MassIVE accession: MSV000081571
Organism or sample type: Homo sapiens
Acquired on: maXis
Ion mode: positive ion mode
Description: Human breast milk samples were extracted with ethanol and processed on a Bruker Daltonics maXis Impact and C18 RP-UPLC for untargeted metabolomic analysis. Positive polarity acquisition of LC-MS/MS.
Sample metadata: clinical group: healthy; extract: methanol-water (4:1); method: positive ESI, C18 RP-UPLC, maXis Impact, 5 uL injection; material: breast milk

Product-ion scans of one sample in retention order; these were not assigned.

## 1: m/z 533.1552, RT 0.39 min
182.0336 143
191.0378 313
200.0432 182
261.0274 101
263.0589 261
272.0648 333
279.0382 108
281.0707 277
321.0497 191
344.0862 132
353.0910 430
362.0968 999
363.0992 98
381.0683 49

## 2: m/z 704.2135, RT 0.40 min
138.0542 14
145.0486 37
163.0596 112
164.0611 11
186.0759 11
204.0863 36
272.0643 25
281.0688 11
325.1122 40
353.0905 47
362.0959 263
363.0975 21
365.1048 999
366.1068 59

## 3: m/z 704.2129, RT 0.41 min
127.0385 13
138.0551 17
145.0492 43
163.0594 108
186.0757 14
204.0861 29
272.0657 25
281.0683 21
325.1118 41
353.0895 44
362.0964 255
363.0986 23
365.1049 999
366.1093 63

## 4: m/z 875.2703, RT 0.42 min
281.0681 22
353.0923 64
362.0962 999
363.1004 122
364.0928 21
366.1325 12
533.1557 114
533.6572 59
534.1564 12

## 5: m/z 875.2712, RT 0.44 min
281.0683 16
353.0923 32
362.0963 999
363.0992 86
364.0893 13
533.1529 117
533.6519 49
534.1622 24

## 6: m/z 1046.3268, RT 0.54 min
163.0602 56
204.0872 30
325.1157 65
326.1156 26
343.1235 53
360.1464 29
362.0959 999
363.0969 107
365.1044 242
366.1360 41
533.1544 532
533.6569 201
534.1535 45
702.2211 33

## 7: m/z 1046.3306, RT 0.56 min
163.0598 60
168.0663 21
325.1094 52
343.1262 42
360.1508 28
362.0959 999
363.0998 94
365.1047 160
366.1069 34
366.1447 36
533.1527 379
533.6588 148
534.1535 37
535.1478 23

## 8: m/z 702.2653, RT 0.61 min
127.0404 65
145.0501 103
146.0518 32
163.0591 409
272.0634 123
281.0694 97
321.0483 39
325.1134 128
343.1207 51
344.0825 57
353.0936 203
362.0957 999
363.0938 87
365.1053 216

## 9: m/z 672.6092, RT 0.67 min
182.0350 101
191.0369 303
200.0417 79
242.0580 77
261.0248 124
263.0573 161
272.0660 194
279.0346 128
281.0712 205
353.0936 437
362.0935 999
363.0989 118
365.1015 86
461.2107 73

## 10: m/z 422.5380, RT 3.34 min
141.0174 668
149.0069 575
167.0230 761
208.9882 639
232.9670 552
246.0557 604
284.9014 546
300.9517 662
341.8899 593
360.2465 703
374.9525 604
376.1667 674
407.3320 575
411.9822 999

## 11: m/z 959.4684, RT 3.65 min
143.1194 62
183.1496 312
189.1244 91
211.1418 354
212.1437 78
286.1746 999
287.1781 216
302.1653 53
385.2392 118
687.3088 54
787.8713 59
858.4186 57
858.6390 65
858.8995 67

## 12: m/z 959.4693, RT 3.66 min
171.1101 83
183.1532 285
211.1413 229
286.1743 999
287.1822 226
369.1489 71
632.8804 69
707.3250 69
825.6296 67
826.6243 75
858.3978 87
858.4548 88
859.4008 68
943.4389 72

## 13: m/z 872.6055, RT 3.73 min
101.0684 85
129.1000 110
157.1325 412
158.1355 73
183.1482 235
186.1393 73
211.1450 229
227.0705 68
228.1665 85
240.1361 103
244.0933 89
286.1772 999
287.1805 184
385.2480 84

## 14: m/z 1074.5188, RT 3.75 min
183.1488 248
189.1191 71
211.1489 179
286.1762 999
287.1781 294
288.1937 58
385.2538 106
801.0234 59
806.3598 64
896.3577 58
908.4112 58
945.7750 57
979.4611 106
979.7778 60

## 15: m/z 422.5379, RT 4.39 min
131.0020 807
135.0626 524
149.0123 682
161.0319 433
167.0230 999
203.0431 375
215.0297 479
225.9750 437
248.9165 379
249.9604 445
289.0452 412
298.9412 504
331.9722 441
351.9615 366

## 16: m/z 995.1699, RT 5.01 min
110.0707 264
115.0877 270
183.1493 481
198.1255 262
211.1433 482
226.1192 999
227.1163 226
282.1790 247
309.1559 209
340.1606 279
354.1770 221
436.2472 246
453.2348 260
511.2900 247

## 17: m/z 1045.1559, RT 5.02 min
136.0767 207
169.1329 245
183.1482 679
211.1437 581
226.1178 999
227.1163 176
257.1226 166
268.1676 210
323.1748 218
340.1569 211
354.1790 216
436.2532 343
453.2415 222
716.3576 217

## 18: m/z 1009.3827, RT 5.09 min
183.1484 438
198.1218 286
211.1445 402
226.1179 999
245.1267 161
268.1660 246
324.2294 141
327.1705 151
339.2007 175
408.2531 145
436.2592 228
465.2128 140
470.2434 182
624.3683 168

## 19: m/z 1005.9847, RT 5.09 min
115.0879 176
136.0746 330
183.1483 333
197.1280 268
198.1270 251
211.1439 486
217.1308 204
226.1208 999
226.1557 210
268.1665 285
282.1760 191
323.1720 226
422.2434 200
624.3691 184

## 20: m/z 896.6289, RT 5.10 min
115.0854 273
120.0823 311
169.1330 383
183.1476 595
198.1235 439
211.1429 756
217.1339 283
226.1169 999
227.1222 225
245.1312 218
323.1724 304
339.2054 249
354.1749 240
578.2970 228

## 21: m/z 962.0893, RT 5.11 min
136.0754 242
183.1487 548
198.1252 191
211.1418 573
226.1171 999
227.1213 209
323.1690 199
327.1667 214
340.1586 185
436.2549 209
453.2420 238
511.2911 256
624.3705 187
629.3216 234

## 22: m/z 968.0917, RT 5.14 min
115.0871 129
169.1318 136
183.1478 450
198.1269 180
211.1446 439
226.1169 999
227.1110 121
233.1306 133
323.1710 287
344.1916 120
354.1790 158
436.2578 231
453.2446 138
470.2433 120

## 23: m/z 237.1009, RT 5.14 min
102.9965 51
115.0536 62
149.0145 75
163.0227 40
164.9910 59
167.0249 40
172.9553 65
175.9985 48
178.1236 100
183.0675 192
201.0812 127
201.1275 59
219.0925 240
237.0997 999

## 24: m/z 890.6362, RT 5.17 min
183.1479 425
198.1200 161
211.1406 235
226.1181 999
228.1342 176
323.1678 208
325.1852 206
327.1664 172
367.2332 138
387.2024 147
396.2217 198
453.2445 162
625.3779 125
716.3528 163

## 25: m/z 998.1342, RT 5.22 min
169.1326 222
183.1485 264
185.0899 284
197.1277 211
198.1235 398
209.0948 221
211.1433 452
226.1174 999
245.1237 237
268.1308 385
286.1416 373
323.1674 543
381.2153 256
624.3692 270

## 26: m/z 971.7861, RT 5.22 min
115.0863 171
155.1168 250
183.1482 455
197.1264 186
198.1247 300
203.1203 200
211.1444 436
226.1169 999
323.1725 225
354.1782 189
436.2549 172
453.2404 178
697.3669 179
862.4904 181

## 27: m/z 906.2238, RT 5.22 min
110.0732 208
129.1013 190
169.1316 193
183.1480 741
197.1252 200
203.1226 220
211.1433 252
226.1184 999
245.1317 226
309.1528 286
323.1757 358
388.1723 194
453.2482 184
624.3792 342

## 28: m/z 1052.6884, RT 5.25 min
115.0855 266
155.1177 435
183.1475 343
197.1281 261
203.1221 373
211.1432 549
226.1171 999
323.1718 550
327.1668 307
354.1765 398
436.2518 347
453.2439 249
598.3071 254
624.3657 265

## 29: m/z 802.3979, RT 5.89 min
220.0332 231
241.0977 64
337.2717 999
338.2786 171
343.0557 63
372.0666 61
430.1189 87
473.4255 62
479.5760 99
533.9804 66
556.3065 63
618.6552 66
622.0341 91
700.0355 61

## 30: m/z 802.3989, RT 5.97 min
134.0594 79
140.0718 87
152.0728 115
188.0897 109
220.0442 98
337.2712 999
338.2813 280
538.2918 182
556.3024 882
557.3071 155
558.3137 110
586.3110 111
604.3249 128
766.3674 106

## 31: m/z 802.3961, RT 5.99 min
140.0711 92
152.0678 110
206.1024 85
294.0773 87
337.2747 999
338.2788 252
339.2847 84
538.2988 123
539.2911 182
540.2892 70
556.3041 727
557.3058 237
586.3455 65
802.3958 90

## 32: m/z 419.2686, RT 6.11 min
149.0142 13
211.1006 106
229.1102 185
230.1119 12
247.1214 575
248.1240 78
249.1220 11
265.1313 999
266.1338 96
267.1294 24
283.1411 123
288.1459 11
401.2566 17
419.2661 23

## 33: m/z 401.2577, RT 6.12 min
211.1000 130
212.1107 25
213.0944 20
213.1349 23
229.1098 123
230.1196 23
247.1204 475
248.1219 51
249.1524 47
265.1315 999
266.1321 88
283.1400 82
284.1400 25
385.2836 25

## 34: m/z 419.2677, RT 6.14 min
167.0276 19
211.0999 205
229.1102 142
230.1131 64
247.1213 699
247.1776 20
248.1238 156
265.1313 999
266.1368 77
267.1337 19
283.1442 151
284.1407 24
289.1487 18
401.2637 25

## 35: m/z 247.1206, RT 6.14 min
84.9944 87
111.9834 82
123.1051 83
128.9825 94
168.0293 105
169.0487 102
206.9382 98
207.0148 83
211.0989 311
214.1324 89
219.1048 94
229.1134 305
230.1195 111
247.1203 999

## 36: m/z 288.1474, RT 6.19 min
95.0856 61
101.0443 84
136.9332 68
156.9790 66
184.1088 76
191.0803 70
211.0987 273
229.1105 169
239.9335 78
247.1205 767
248.1216 73
265.1301 999
266.1335 91
267.1314 69

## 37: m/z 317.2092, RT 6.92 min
98.9712 30
117.0700 47
140.9766 32
174.9882 35
239.1304 184
240.1348 45
242.1183 31
249.9632 32
257.1429 236
258.1419 67
275.1508 999
276.1559 76
293.1627 303
294.1584 69

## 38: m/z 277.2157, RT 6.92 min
121.0274 90
131.0032 42
149.0232 353
151.1167 47
152.9644 40
189.0765 40
198.1142 52
233.1066 62
239.1329 215
257.1429 271
257.2316 46
258.1467 190
266.9523 38
275.1541 999

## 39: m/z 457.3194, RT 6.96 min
239.1317 143
240.1330 20
257.1427 193
258.1470 29
275.1522 999
275.2037 10
276.1565 146
277.1600 25
277.1852 51
293.1626 390
294.1641 52
295.1676 15
311.1747 48
353.1965 11

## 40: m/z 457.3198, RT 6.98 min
239.1311 90
240.1320 20
257.1415 226
258.1449 36
275.1523 999
275.2064 12
276.1553 104
277.1861 37
278.1872 15
293.1631 377
294.1653 63
295.1718 12
298.1639 14
311.1733 49

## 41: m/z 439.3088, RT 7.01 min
140.0714 58
155.0235 39
166.9900 42
190.0477 37
239.1319 164
240.1360 81
257.1432 424
258.1435 52
275.1530 999
275.2659 41
276.1570 136
277.1588 41
293.1631 715
294.1749 93

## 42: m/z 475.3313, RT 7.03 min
225.1666 24
239.1326 139
241.1518 26
257.1410 245
258.1456 57
275.1524 999
276.1551 100
293.1631 410
293.2342 26
294.1639 89
311.1765 55
395.8123 29
429.0811 24
457.3181 27

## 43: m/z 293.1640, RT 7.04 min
156.9879 44
193.0016 45
221.1211 38
233.1683 39
239.1301 261
257.1415 505
258.1503 52
266.1554 37
269.9292 49
275.1528 999
276.1541 135
277.1458 45
277.1829 60
293.1617 414

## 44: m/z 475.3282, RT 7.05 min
131.0025 33
239.1304 181
257.1416 159
275.1524 999
276.1525 105
279.0385 27
293.1639 436
294.1697 60
298.1706 25
311.1780 49
341.2002 37
423.0659 26
439.3055 26
457.3206 29

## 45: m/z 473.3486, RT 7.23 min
112.0262 229
131.0006 178
149.0116 209
167.0227 386
217.1254 520
223.0486 974
267.1613 282
285.1718 257
303.1856 999
304.1875 239
321.1944 187
322.2268 494
359.2098 586
377.2188 408

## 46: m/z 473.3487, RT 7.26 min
131.0016 135
167.0211 307
217.1258 261
223.0481 796
226.1331 124
267.1668 118
285.1698 309
303.1846 999
304.1896 212
321.1953 174
322.2263 273
341.2025 106
359.2093 436
377.2209 415

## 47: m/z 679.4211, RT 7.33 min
184.0747 197
267.1617 129
285.1714 339
303.1867 999
304.1876 296
341.2043 144
359.2119 610
360.2123 181
375.2479 258
377.2119 142
395.1920 134
569.4111 199
570.4136 142
587.4217 117

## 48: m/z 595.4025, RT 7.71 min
301.1412 10
301.1948 26
317.1787 804
317.2989 11
318.1839 177
319.1850 36
321.1670 14
335.1888 999
336.1935 157
337.1914 30
339.1657 13
353.1997 26
358.2079 21

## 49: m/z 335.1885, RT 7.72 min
130.9992 86
140.9886 159
156.9912 108
157.0138 122
158.9957 86
165.0285 86
167.0013 117
170.9968 117
185.0085 226
189.0042 208
281.1009 108
317.1804 479
318.1790 101
335.1870 999

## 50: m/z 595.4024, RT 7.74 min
285.1385 17
300.1508 15
301.2088 26
311.1907 16
313.2715 17
317.1788 739
318.1822 152
319.1796 22
335.1884 999
335.2606 17
336.1938 155
337.1952 26
353.1894 15
355.2181 20

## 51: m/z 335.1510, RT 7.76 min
131.0005 174
140.9837 197
142.9776 178
146.9948 182
163.0038 158
163.0219 146
170.9899 155
181.0135 143
189.0030 262
191.0371 181
225.0397 160
317.1779 999
318.1832 324
333.1496 210

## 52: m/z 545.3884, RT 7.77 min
163.1445 27
186.0499 25
221.0651 27
301.1989 24
303.1984 25
317.1789 767
317.3309 33
318.1825 239
335.1883 999
336.1911 176
337.1990 23
337.2521 26
338.2295 23
353.1987 30

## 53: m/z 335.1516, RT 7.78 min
105.0711 87
130.9984 267
140.9834 85
150.0633 86
157.0163 109
167.0425 87
170.9979 132
176.9814 118
179.0150 94
185.0201 90
189.0049 121
209.0101 94
223.0865 88
317.1782 999

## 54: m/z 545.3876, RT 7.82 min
145.1010 30
184.0739 35
189.0032 33
201.0414 34
261.2729 33
269.1656 31
317.1769 755
318.1832 140
335.1909 999
336.1894 196
353.2050 61
375.2305 30
407.3138 31
511.4793 32

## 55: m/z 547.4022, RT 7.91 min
293.1783 208
294.1816 48
300.1655 15
311.1884 936
311.3111 16
312.1917 144
313.2053 25
314.2235 16
329.1995 999
330.2023 168
331.2308 23
332.2427 15
335.1653 21
506.3692 22

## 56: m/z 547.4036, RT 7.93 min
105.0715 60
119.0855 50
140.0672 38
145.0966 48
147.1156 53
175.0851 41
175.1343 48
213.0866 43
293.1800 122
311.1892 999
312.1953 243
329.1979 787
330.2025 193
545.3598 50

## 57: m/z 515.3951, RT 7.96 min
112.0263 203
131.0015 169
149.0104 135
167.0226 209
223.0482 588
231.1416 556
313.2055 424
331.2133 999
332.2193 285
349.2282 210
350.2568 883
350.7554 289
387.2416 627
405.2535 396

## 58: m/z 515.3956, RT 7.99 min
112.0306 251
167.0221 352
223.0485 594
231.1445 741
240.1473 151
313.2048 405
313.2743 240
331.2168 999
332.2167 217
349.2236 165
350.2558 860
350.7593 321
387.2415 502
405.2534 335

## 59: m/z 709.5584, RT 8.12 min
184.0729 10
337.1633 15
353.2658 347
354.2703 78
355.2714 11
379.2816 999
380.2847 192
381.2897 22

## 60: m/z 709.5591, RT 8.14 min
184.0712 22
337.1683 27
350.2175 14
353.2656 416
354.2706 107
379.2821 999
380.2866 227
381.2896 36

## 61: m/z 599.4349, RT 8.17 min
89.0597 10
317.1839 12
319.1951 241
320.1995 35
321.2250 25
337.2048 999
338.2076 183
339.2099 23
355.2169 173
356.2213 63
378.2229 12

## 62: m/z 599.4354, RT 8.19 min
109.1020 11
313.0175 12
318.2207 11
319.1912 282
320.1950 60
321.2016 12
321.2302 29
337.2058 999
338.2087 146
339.2075 40
355.1650 10
355.2176 204
356.2172 50
480.0962 15

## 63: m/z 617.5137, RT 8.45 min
291.9360 110
339.2875 103
351.9565 121
352.0232 97
371.9665 101
393.9680 127
398.9626 105
455.9907 293
477.9876 246
504.3161 99
506.3754 110
539.9997 689
558.0103 185
617.5186 999

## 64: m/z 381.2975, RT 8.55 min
131.0000 269
153.0204 230
157.0175 354
167.0377 240
170.9935 374
171.0336 260
174.9898 729
185.0102 827
187.0056 322
189.0053 999
190.9993 275
195.0692 256
199.0258 462
203.0197 594

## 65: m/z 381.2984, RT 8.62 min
131.0002 368
143.0004 200
153.0208 193
161.0093 236
170.9965 384
171.0339 246
174.9907 440
181.0510 196
185.0105 663
189.0054 999
191.0008 292
199.0262 280
203.0209 268
381.3008 347

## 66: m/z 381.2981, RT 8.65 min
131.0022 403
153.0220 366
157.0132 288
170.9961 539
174.9896 406
176.9857 278
185.0110 800
187.0093 317
189.0044 999
191.0014 496
199.0222 279
201.0210 237
203.0197 680
381.2983 537

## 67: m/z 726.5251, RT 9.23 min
175.1320 137
184.0732 999
186.1244 63
277.3071 63
294.3199 65
337.2771 304
339.2888 79
361.2710 491
365.1044 92
367.3185 100
389.2466 174
447.2930 74
448.2927 104
505.3350 102

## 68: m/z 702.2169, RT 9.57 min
184.0741 999
223.0638 314
225.0443 276
281.0539 150
285.0113 278
299.0643 367
300.0592 138
303.0184 133
341.0144 151
355.0712 896
356.0693 240
359.0280 258
371.0971 156
429.0904 197

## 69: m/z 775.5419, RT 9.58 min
117.0922 172
175.1328 200
184.0748 999
205.2061 134
389.2548 160
389.3192 91
447.3012 161
505.3346 95
563.3818 168
631.5681 164
632.5604 107
634.5792 108
635.6107 107
679.4601 191

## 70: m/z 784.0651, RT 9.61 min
124.9993 33
175.1321 27
184.0732 999
185.0742 65
233.1701 13
313.2000 11
371.2393 12
389.2483 25
447.2933 25
503.3083 11
524.3781 17
601.5163 20
603.5410 12
679.4658 19

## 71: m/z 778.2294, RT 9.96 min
223.0618 230
224.0629 97
281.0488 170
285.0111 123
299.0622 238
301.0619 88
341.0167 95
355.0692 999
356.0722 258
357.0694 196
359.0278 351
371.1042 246
372.1026 101
429.0876 135

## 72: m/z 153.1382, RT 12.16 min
94.0686 173
96.0801 143
98.0841 90
107.0628 79
111.0930 199
112.0996 81
121.0751 68
122.1359 72
125.1103 76
136.0877 133
137.1004 194
147.9561 63
151.1241 68
153.1369 999
